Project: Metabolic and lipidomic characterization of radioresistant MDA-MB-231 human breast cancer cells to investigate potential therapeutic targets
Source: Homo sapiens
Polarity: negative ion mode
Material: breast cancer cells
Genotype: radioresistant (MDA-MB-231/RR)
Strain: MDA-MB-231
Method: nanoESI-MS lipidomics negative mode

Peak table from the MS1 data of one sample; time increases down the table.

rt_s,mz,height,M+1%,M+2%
114,587.9,4.3e3,-,-
114,617.0,4.1e3,-,-
114,632.4,4.1e3,-,-
114,1068.0,3.6e3,74,-
114,811.2,3.3e3,77,-
114,745.6,2.9e3,-,-
114,1060.2,2.9e3,-,-
114,508.6,2.9e3,-,-
115,774.6,3.3e3,-,-
115,535.3,6.6e3,-,-
115,539.0,5.6e3,-,-
115,511.1,4.0e3,-,-
115,632.9,3.8e3,-,-
115,612.1,6.5e3,-,-
115,611.0,6.3e3,-,-
115,577.1,3.6e3,-,-
115,1060.7,3.0e3,-,-
115,831.3,2.8e3,-,-
115,862.7,2.7e3,-,-
115,560.4,4.2e3,-,-
115,744.6,3.2e3,-,-
115,628.4,2.9e3,-,-
115,1096.4,2.8e3,-,-
115,600.2,3.9e3,-,-
115,1041.2,3.3e3,-,-
115,1054.8,2.8e3,-,-
115,1043.6,2.8e3,-,-
115,1039.2,2.8e3,-,-
115,1060.0,2.8e3,86,-
115,790.4,6.1e3,-,-
115,834.4,4.1e3,-,-
115,626.4,3.0e3,-,-
115,533.9,2.9e3,-,-
115,1054.4,2.9e3,74,-
115,716.7,2.7e3,-,-
115,609.8,6.0e3,-,-
115,578.3,5.8e3,-,-
115,597.6,4.1e3,-,-
115,1060.5,2.7e3,-,-
115,750.5,4.4e3,-,-
